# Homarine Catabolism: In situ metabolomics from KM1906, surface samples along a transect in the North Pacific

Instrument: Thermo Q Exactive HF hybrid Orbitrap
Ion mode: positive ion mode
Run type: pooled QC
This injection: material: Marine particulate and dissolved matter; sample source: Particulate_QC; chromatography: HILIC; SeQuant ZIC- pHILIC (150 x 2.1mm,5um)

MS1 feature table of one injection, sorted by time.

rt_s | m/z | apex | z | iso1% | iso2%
510 | 177.055 | 1.2e5 | - | - | -
510 | 159.065 | 1.0e5 | - | - | -
510 | 190.050 | 7.1e4 | - | - | -
510 | 113.000 | 6.1e4 | - | - | -
510 | 233.112 | 5.7e4 | - | - | -
510 | 183.063 | 4.9e4 | - | - | -
510 | 195.122 | 4.9e4 | - | - | -
510 | 218.114 | 4.3e4 | - | - | -
510 | 215.065 | 3.4e4 | - | - | -
511 | 154.051 | 1.3e5 | - | - | -
511 | 228.080 | 9.3e4 | - | - | -
511 | 170.065 | 7.9e4 | - | - | -
511 | 90.092 | 7.2e4 | - | - | -
511 | 340.349 | 4.7e4 | - | - | -
511 | 123.021 | 4.5e4 | - | - | -
511 | 109.102 | 3.9e4 | - | - | -
511 | 198.118 | 3.4e4 | - | - | -
512 | 73.077 | 8.3e4 | - | - | -
512 | 125.130 | 8.1e4 | - | - | -
512 | 220.133 | 7.6e4 | - | - | -
512 | 90.526 | 6.7e4 | - | - | -
512 | 286.140 | 5.3e4 | - | - | -
512 | 126.041 | 5.0e4 | - | - | -
512 | 142.123 | 4.6e4 | - | - | -
513 | 168.065 | 6.0e4 | - | - | -
513 | 392.288 | 5.4e4 | - | - | -
514 | 97.084 | 2.1e5 | - | - | -
514 | 95.086 | 6.7e4 | - | - | -
514 | 98.091 | 6.3e4 | - | - | -
514 | 196.933 | 5.8e4 | - | - | -
514 | 198.080 | 5.8e4 | - | - | -
514 | 120.687 | 5.6e4 | - | - | -
514 | 251.985 | 5.3e4 | - | - | -
514 | 64.017 | 5.2e4 | - | - | -
515 | 180.045 | 1.3e5 | - | - | -
515 | 227.271 | 8.0e4 | - | - | -
515 | 150.027 | 6.7e4 | - | - | -
515 | 103.022 | 5.3e4 | - | - | -
515 | 154.061 | 5.0e4 | - | - | -
515 | 226.053 | 4.8e4 | - | - | -
515 | 189.113 | 4.4e4 | - | - | -
516 | 94.546 | 1.9e5 | - | - | -
516 | 106.009 | 5.4e4 | - | - | -
516 | 166.058 | 5.0e4 | - | - | -
516 | 262.145 | 4.8e4 | - | - | -
516 | 122.097 | 4.5e4 | - | - | -
516 | 196.108 | 4.2e4 | - | - | -
516 | 139.988 | 4.2e4 | - | - | -
516 | 183.029 | 3.5e4 | - | - | -
516 | 340.123 | 1.5e5 | - | - | -
516 | 179.085 | 1.2e5 | - | - | -
516 | 149.043 | 1.0e5 | - | - | -
516 | 206.139 | 7.3e4 | - | - | -
516 | 171.138 | 4.2e4 | - | - | -
517 | 228.196 | 2.4e5 | - | - | -
517 | 130.050 | 1.8e5 | - | - | -
517 | 312.192 | 9.0e4 | - | - | -
517 | 62.019 | 7.8e4 | - | - | -
517 | 77.043 | 7.6e4 | - | - | -
517 | 191.103 | 5.0e4 | - | - | -
517 | 140.143 | 4.6e4 | - | - | -
517 | 241.004 | 4.5e4 | - | - | -
517 | 207.018 | 4.0e4 | - | - | -
517 | 106.053 | 4.0e4 | - | - | -
518 | 222.134 | 5.8e4 | - | - | -
518 | 85.029 | 5.6e4 | - | - | -
518 | 210.197 | 4.5e4 | - | - | -
518 | 184.133 | 4.4e4 | - | - | -
519 | 223.977 | 1.8e5 | - | - | -
519 | 61.011 | 8.3e4 | - | - | -
519 | 198.930 | 8.1e4 | - | - | -
519 | 107.071 | 6.8e4 | - | - | -
519 | 101.071 | 5.4e4 | - | - | -
519 | 339.127 | 4.7e4 | - | - | -
519 | 190.127 | 4.2e4 | - | - | -
519 | 91.042 | 3.7e4 | - | - | -
519 | 680.480 | 3.5e4 | - | - | -
519 | 127.050 | 3.2e4 | - | - | -
519 | 87.056 | 3.2e4 | - | - | -
520 | 239.957 | 1.5e5 | - | - | -
520 | 223.096 | 1.2e5 | - | - | -
520 | 166.072 | 1.0e5 | - | - | -
520 | 241.954 | 5.9e4 | - | - | -
520 | 244.118 | 5.5e4 | - | - | -
520 | 125.045 | 4.8e4 | - | - | -
520 | 214.943 | 3.7e4 | - | - | -
520 | 116.002 | 3.6e4 | - | - | -
521 | 171.076 | 8.4e4 | - | - | -
521 | 132.077 | 5.0e4 | - | - | -
521 | 144.138 | 4.3e4 | - | - | -
521 | 285.905 | 4.1e4 | - | - | -
521 | 67.042 | 3.6e4 | - | - | -
521 | 79.125 | 3.5e4 | - | - | -
522 | 251.991 | 1.8e5 | - | - | -
522 | 95.050 | 7.8e4 | - | - | -
522 | 105.045 | 6.6e4 | - | - | -
522 | 97.017 | 5.5e4 | - | - | -
523 | 292.014 | 1.8e5 | - | - | -
523 | 144.085 | 1.1e5 | - | - | -
523 | 279.159 | 8.0e4 | - | - | -
523 | 116.985 | 4.9e4 | - | - | -
523 | 329.280 | 4.6e4 | - | - | -
523 | 348.170 | 4.6e4 | - | - | -
523 | 135.102 | 4.4e4 | - | - | -
523 | 236.074 | 3.9e4 | - | - | -
523 | 140.126 | 3.5e4 | - | - | -
523 | 284.295 | 3.4e4 | - | - | -
524 | 102.034 | 1.8e5 | - | - | -
524 | 227.266 | 5.5e4 | - | - | -
524 | 178.123 | 3.9e4 | - | - | -
525 | 798.970 | 5.9e4 | - | - | -
525 | 199.181 | 4.4e4 | - | - | -
525 | 95.019 | 4.0e4 | - | - | -
525 | 198.997 | 3.9e4 | - | - | -
525 | 204.053 | 3.9e4 | - | - | -
525 | 216.941 | 3.9e4 | - | - | -
525 | 237.959 | 1.2e5 | - | - | -
525 | 170.027 | 4.1e4 | - | - | -
526 | 802.964 | 8.9e4 | - | - | -
526 | 162.101 | 5.3e4 | - | - | -
526 | 114.987 | 3.8e4 | - | - | -
526 | 123.056 | 3.4e4 | - | - | -
526 | 73.066 | 3.1e4 | - | - | -
527 | 130.086 | 1.9e5 | - | - | -
527 | 84.081 | 4.4e4 | - | - | -
527 | 141.139 | 3.5e4 | - | - | -
527 | 151.097 | 3.5e4 | - | - | -
528 | 800.967 | 7.7e4 | - | - | -
528 | 209.043 | 7.0e4 | - | - | -
528 | 804.961 | 5.4e4 | - | - | -
528 | 227.934 | 3.4e4 | - | - | -
529 | 191.074 | 7.5e4 | - | - | -
529 | 95.050 | 6.7e4 | - | - | -
529 | 114.111 | 4.7e4 | - | - | -
529 | 303.155 | 4.4e4 | - | - | -
529 | 419.316 | 3.7e4 | - | - | -
529 | 112.076 | 3.7e4 | - | - | -
529 | 366.373 | 3.5e4 | - | - | -
529 | 110.072 | 3.4e4 | - | - | -
531 | 94.546 | 2.1e5 | - | - | -
531 | 169.061 | 1.1e5 | - | - | -
531 | 156.102 | 5.4e4 | - | - | -
531 | 172.133 | 3.6e4 | - | - | -
532 | 382.000 | 8.4e4 | - | - | -
532 | 186.113 | 4.6e4 | - | - | -
533 | 188.128 | 3.8e4 | - | - | -
533 | 760.013 | 3.3e4 | - | - | -
533 | 189.087 | 3.1e4 | - | - | -
534 | 288.203 | 1.1e5 | - | - | -
534 | 170.048 | 5.3e4 | - | - | -
534 | 195.088 | 4.6e4 | - | - | -
534 | 541.010 | 4.1e4 | - | - | -
535 | 203.043 | 3.6e4 | - | - | -
535 | 239.095 | 3.3e4 | - | - | -
535 | 99.532 | 4.2e4 | - | - | -
536 | 154.134 | 1.2e5 | - | - | -
536 | 547.001 | 4.4e4 | - | - | -
536 | 195.122 | 3.7e4 | - | - | -
537 | 142.086 | 3.3e4 | - | - | -
537 | 380.003 | 3.2e4 | - | - | -
538 | 85.077 | 3.7e4 | - | - | -
538 | 66.035 | 3.0e4 | - | - | -
539 | 141.000 | 2.5e5 | - | - | -
539 | 169.028 | 8.6e4 | - | - | -
539 | 490.004 | 7.4e4 | - | - | -
539 | 222.991 | 3.8e4 | - | - | -
540 | 761.011 | 2.4e5 | - | - | -
540 | 383.997 | 9.0e4 | - | - | -
540 | 328.997 | 4.0e4 | - | - | -
540 | 345.003 | 4.0e4 | - | - | -
540 | 167.107 | 3.2e4 | - | - | -
540 | 189.113 | 3.2e4 | - | - | -
541 | 194.118 | 2.3e5 | - | - | -
541 | 104.107 | 3.6e4 | - | - | -
541 | 91.042 | 3.1e4 | - | - | -
542 | 156.079 | 2.0e5 | - | - | -
542 | 109.076 | 1.2e5 | - | - | -
542 | 763.008 | 1.2e5 | - | - | -
542 | 110.084 | 7.2e4 | - | - | -
542 | 734.043 | 5.4e4 | - | - | -
542 | 160.133 | 4.8e4 | - | - | -
542 | 130.050 | 3.7e4 | - | - | -
542 | 186.076 | 3.4e4 | - | - | -
543 | 95.050 | 9.7e4 | - | - | -
543 | 204.160 | 9.0e4 | - | - | -
543 | 196.064 | 8.0e4 | - | - | -
543 | 224.095 | 5.3e4 | - | - | -
543 | 758.015 | 4.3e4 | - | - | -
543 | 275.091 | 4.0e4 | - | - | -
544 | 98.097 | 6.3e4 | - | - | -
544 | 67.042 | 3.9e4 | - | - | -
544 | 93.045 | 3.2e4 | - | - | -
545 | 94.546 | 2.0e5 | - | - | -
545 | 545.004 | 7.0e4 | - | - | -
545 | 543.007 | 6.6e4 | - | - | -
545 | 385.995 | 4.5e4 | - | - | -
545 | 109.102 | 4.3e4 | - | - | -
545 | 437.001 | 3.9e4 | - | - | -
546 | 192.123 | 7.7e4 | - | - | -
546 | 574.036 | 6.9e4 | - | - | -
546 | 488.007 | 6.0e4 | - | - | -
546 | 179.111 | 3.5e4 | - | - | -
546 | 112.095 | 3.1e4 | - | - | -
546 | 223.063 | 1.1e5 | - | - | -
547 | 753.023 | 1.6e5 | - | - | -
547 | 196.097 | 1.2e5 | - | - | -
547 | 247.101 | 9.7e4 | - | - | -
547 | 240.109 | 7.0e4 | - | - | -
547 | 492.001 | 5.4e4 | - | - | -
547 | 312.987 | 4.6e4 | - | - | -
547 | 170.092 | 3.7e4 | - | - | -
547 | 314.983 | 3.5e4 | - | - | -
548 | 366.051 | 7.2e4 | - | - | -
548 | 735.042 | 6.2e4 | - | - | -
548 | 391.961 | 6.1e4 | - | - | -
548 | 765.005 | 4.7e4 | - | - | -
548 | 215.043 | 4.3e4 | - | - | -
548 | 77.039 | 3.8e4 | - | - | -
548 | 170.027 | 3.2e4 | - | - | -
549 | 121.102 | 2.5e5 | - | - | -
549 | 236.113 | 1.0e5 | - | - | -
549 | 738.038 | 5.5e4 | - | - | -
549 | 124.007 | 4.5e4 | - | - | -
549 | 310.140 | 4.3e4 | - | - | -
549 | 172.097 | 3.5e4 | - | - | -
550 | 165.067 | 1.3e5 | - | - | -
550 | 142.080 | 6.3e4 | - | - | -
550 | 733.045 | 4.7e4 | - | - | -
550 | 751.025 | 4.4e4 | - | - | -
550 | 176.992 | 3.8e4 | - | - | -
550 | 83.015 | 3.6e4 | - | - | -
550 | 114.055 | 3.4e4 | - | - | -
550 | 250.907 | 3.4e4 | - | - | -
551 | 139.123 | 2.0e5 | - | - | -
551 | 157.042 | 1.3e5 | - | - | -
551 | 170.118 | 1.2e5 | - | - | -
551 | 576.033 | 9.9e4 | 1 | 44 | -
551 | 145.050 | 8.3e4 | - | - | -
551 | 225.079 | 7.2e4 | - | - | -
551 | 408.175 | 6.0e4 | - | - | -
551 | 373.095 | 4.4e4 | - | - | -
551 | 117.068 | 4.3e4 | - | - | -
551 | 271.274 | 4.1e4 | - | - | -
551 | 142.123 | 3.8e4 | - | - | -
551 | 135.102 | 3.7e4 | - | - | -
552 | 76.103 | 9.1e4 | - | - | -
552 | 573.037 | 5.2e4 | - | - | -
552 | 176.128 | 5.0e4 | - | - | -
552 | 91.543 | 3.2e4 | - | - | -
552 | 185.981 | 3.1e4 | - | - | -
553 | 737.040 | 4.5e4 | - | - | -
553 | 227.262 | 4.2e4 | - | - | -
553 | 199.169 | 4.0e4 | - | - | -
553 | 236.074 | 3.2e4 | - | - | -
553 | 122.097 | 3.1e4 | - | - | -
554 | 185.031 | 4.9e4 | - | - | -
554 | 198.185 | 3.6e4 | - | - | -
554 | 155.154 | 3.5e4 | - | - | -
554 | 96.056 | 3.0e4 | - | - | -
555 | 289.084 | 1.6e5 | - | - | -
555 | 99.056 | 5.2e4 | - | - | -
555 | 258.108 | 5.0e4 | - | - | -
555 | 114.111 | 3.9e4 | - | - | -
555 | 171.995 | 3.1e4 | - | - | -
556 | 736.040 | 6.4e4 | - | - | -
557 | 184.133 | 8.6e4 | - | - | -
557 | 245.059 | 5.7e4 | - | - | -
557 | 156.033 | 4.7e4 | - | - | -
557 | 367.497 | 3.2e4 | - | - | -
557 | 128.983 | 3.1e4 | - | - | -
557 | 234.134 | 5.7e4 | - | - | -
557 | 159.030 | 5.2e4 | - | - | -
557 | 187.108 | 4.2e4 | - | - | -
557 | 189.114 | 3.4e4 | - | - | -
558 | 313.983 | 1.6e5 | - | - | -
558 | 575.034 | 5.8e4 | - | - | -
559 | 154.072 | 1.8e5 | - | - | -
559 | 127.050 | 4.0e4 | - | - | -
559 | 367.548 | 3.6e4 | - | - | -
559 | 507.046 | 3.2e4 | - | - | -
560 | 160.133 | 1.6e5 | - | - | -
560 | 187.144 | 3.4e4 | - | - | -
560 | 108.081 | 3.1e4 | - | - | -
561 | 101.108 | 4.2e4 | - | - | -
562 | 198.089 | 2.4e5 | - | - | -
562 | 105.034 | 4.0e4 | - | - | -
562 | 579.560 | 3.9e4 | - | - | -
563 | 146.081 | 1.8e5 | - | - | -
563 | 252.144 | 6.9e4 | - | - | -
563 | 186.149 | 4.2e4 | - | - | -
563 | 114.111 | 3.4e4 | - | - | -
563 | 136.062 | 3.3e4 | - | - | -
563 | 185.981 | 3.2e4 | - | - | -
563 | 184.968 | 3.0e4 | - | - | -
564 | 186.113 | 1.4e5 | - | - | -
564 | 157.097 | 8.4e4 | - | - | -
564 | 89.072 | 3.7e4 | - | - | -
565 | 161.092 | 5.1e4 | - | - | -
566 | 140.143 | 3.0e4 | - | - | -
567 | 177.058 | 2.0e5 | - | - | -
567 | 244.094 | 4.6e4 | - | - | -
567 | 250.907 | 3.4e4 | - | - | -
567 | 98.091 | 3.2e4 | - | - | -
567 | 153.077 | 3.5e4 | - | - | -
568 | 94.546 | 2.0e5 | - | - | -
568 | 259.129 | 6.1e4 | - | - | -
568 | 722.051 | 3.9e4 | - | - | -
568 | 178.123 | 3.6e4 | - | - | -
568 | 528.554 | 3.3e4 | - | - | -
569 | 85.077 | 4.9e4 | - | - | -
570 | 180.102 | 1.2e5 | - | - | -
570 | 91.042 | 3.8e4 | - | - | -
570 | 504.013 | 3.8e4 | - | - | -
571 | 172.133 | 7.3e4 | - | - | -
571 | 142.010 | 4.1e4 | - | - | -
571 | 151.097 | 4.0e4 | - | - | -
572 | 182.094 | 6.5e4 | - | - | -
572 | 345.003 | 5.4e4 | - | - | -
572 | 242.223 | 4.6e4 | - | - | -
572 | 314.983 | 4.1e4 | - | - | -
573 | 740.567 | 6.8e4 | - | - | -
573 | 147.044 | 3.9e4 | - | - | -
573 | 191.111 | 3.4e4 | - | - | -
574 | 176.092 | 1.7e5 | - | - | -
574 | 165.068 | 1.4e5 | - | - | -
574 | 296.606 | 1.3e5 | - | - | -
574 | 95.050 | 9.3e4 | - | - | -
574 | 85.029 | 5.8e4 | - | - | -
574 | 309.551 | 4.6e4 | - | - | -
574 | 97.029 | 4.4e4 | - | - | -
574 | 295.129 | 3.8e4 | - | - | -
575 | 93.055 | 1.3e5 | - | - | -
575 | 184.108 | 8.5e4 | - | - | -
575 | 367.094 | 6.5e4 | - | - | -
575 | 555.556 | 6.4e4 | - | - | -
575 | 174.011 | 6.2e4 | - | - | -
575 | 592.204 | 4.8e4 | - | - | -
575 | 132.497 | 3.6e4 | - | - | -
576 | 136.076 | 1.8e5 | - | - | -
576 | 167.090 | 1.6e5 | - | - | -
576 | 123.045 | 6.7e4 | - | - | -
576 | 119.049 | 5.6e4 | - | - | -
576 | 576.564 | 4.2e4 | - | - | -
576 | 185.981 | 4.0e4 | - | - | -
576 | 101.108 | 3.9e4 | - | - | -
576 | 368.425 | 3.9e4 | - | - | -
576 | 280.165 | 3.4e4 | - | - | -
577 | 134.081 | 1.8e5 | - | - | -
577 | 260.197 | 8.2e4 | - | - | -
577 | 132.984 | 5.8e4 | - | - | -
577 | 217.107 | 5.0e4 | - | - | -
577 | 314.544 | 4.5e4 | - | - | -
577 | 83.015 | 3.8e4 | - | - | -
577 | 269.976 | 3.8e4 | - | - | -
577 | 376.108 | 3.4e4 | - | - | -
578 | 155.010 | 1.2e5 | - | - | -
578 | 657.067 | 5.6e4 | - | - | -
578 | 178.123 | 5.1e4 | - | - | -
578 | 150.027 | 4.9e4 | - | - | -
578 | 133.099 | 2.1e5 | - | - | -
578 | 165.055 | 1.3e5 | - | - | -
578 | 98.985 | 1.0e5 | - | - | -
578 | 90.526 | 6.9e4 | - | - | -
579 | 550.562 | 6.5e4 | - | - | -
579 | 131.709 | 5.3e4 | - | - | -
579 | 132.497 | 5.3e4 | - | - | -
579 | 142.123 | 3.9e4 | - | - | -
580 | 160.977 | 3.2e4 | - | - | -
581 | 134.106 | 2.4e5 | - | - | -
581 | 475.551 | 6.9e4 | - | - | -
581 | 204.087 | 4.7e4 | - | - | -
582 | 256.082 | 6.4e4 | - | - | -
582 | 180.044 | 4.2e4 | - | - | -
583 | 111.092 | 2.4e5 | - | - | -
583 | 151.042 | 2.2e5 | - | - | -
583 | 189.123 | 8.6e4 | - | - | -
583 | 175.079 | 8.5e4 | - | - | -
583 | 172.116 | 5.6e4 | - | - | -
583 | 233.112 | 4.7e4 | - | - | -
583 | 167.154 | 4.6e4 | - | - | -
583 | 724.013 | 3.7e4 | - | - | -
584 | 148.043 | 1.3e5 | - | - | -
584 | 112.062 | 9.6e4 | - | - | -
584 | 288.203 | 9.5e4 | - | - | -
584 | 741.566 | 9.0e4 | - | - | -
584 | 198.965 | 9.0e4 | - | - | -
584 | 722.051 | 5.5e4 | - | - | -
584 | 219.960 | 5.4e4 | - | - | -
584 | 229.155 | 5.3e4 | - | - | -
584 | 159.065 | 4.1e4 | - | - | -
584 | 241.155 | 4.1e4 | - | - | -
584 | 226.053 | 3.6e4 | - | - | -
585 | 95.050 | 8.5e4 | - | - | -
585 | 96.045 | 6.2e4 | - | - | -
585 | 69.045 | 5.2e4 | - | - | -
585 | 312.987 | 4.3e4 | - | - | -
586 | 147.113 | 6.9e4 | - | - | -
586 | 210.058 | 5.6e4 | - | - | -
586 | 127.073 | 5.6e4 | - | - | -
586 | 199.181 | 4.2e4 | - | - | -
